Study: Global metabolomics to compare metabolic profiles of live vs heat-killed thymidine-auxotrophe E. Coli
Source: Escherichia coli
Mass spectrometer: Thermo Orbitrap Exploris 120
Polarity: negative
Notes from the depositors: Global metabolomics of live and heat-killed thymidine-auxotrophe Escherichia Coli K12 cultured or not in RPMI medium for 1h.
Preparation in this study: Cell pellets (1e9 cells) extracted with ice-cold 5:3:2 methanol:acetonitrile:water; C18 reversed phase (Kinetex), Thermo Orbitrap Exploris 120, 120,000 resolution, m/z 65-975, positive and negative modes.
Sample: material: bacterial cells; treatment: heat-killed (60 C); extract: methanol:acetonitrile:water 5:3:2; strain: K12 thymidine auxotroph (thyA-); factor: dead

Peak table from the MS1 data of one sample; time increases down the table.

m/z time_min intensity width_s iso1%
593.259 2.39 2.5e5 1 -
666.318 2.39 2.3e5 10 -
673.563 2.39 1.9e5 3 -
91.816 2.39 1.5e5 9 -
739.633 2.39 1.5e5 2 -
545.210 2.39 1.4e5 3 -
523.216 2.39 5.3e5 13 -
597.368 2.39 2.2e5 3 -
65.014 2.39 1.9e5 3 -
473.270 2.39 1.4e5 2 -
85.294 2.39 1.3e5 8 -
567.858 2.40 1.8e5 2 -
305.203 2.40 1.5e5 4 -
127.341 2.40 1.5e5 3 -
547.235 2.40 1.4e5 2 -
418.173 2.40 1.3e5 2 -
372.294 2.40 1.1e5 2 -
361.188 2.41 4.0e5 1 -
301.166 2.41 2.7e5 2 -
387.294 2.41 1.5e5 4 -
286.969 2.41 1.1e5 1 -
248.080 2.41 6.1e5 14 -
522.221 2.41 3.9e5 9 -
701.540 2.41 2.8e5 8 -
369.241 2.41 2.6e5 14 -
404.141 2.41 2.5e5 4 -
160.868 2.41 2.0e5 9 -
269.212 2.41 1.6e5 1 -
315.254 2.41 1.5e5 3 -
591.343 2.41 1.1e5 4 -
738.629 2.41 3.9e5 14 -
91.317 2.41 3.3e5 4 -
402.142 2.41 3.3e5 9 -
725.625 2.41 3.1e5 11 -
580.339 2.41 3.0e5 2 -
779.517 2.41 2.5e5 6 50
125.900 2.41 2.2e5 9 -
171.832 2.41 1.8e5 5 -
642.575 2.41 1.8e5 3 -
734.615 2.41 1.8e5 10 -
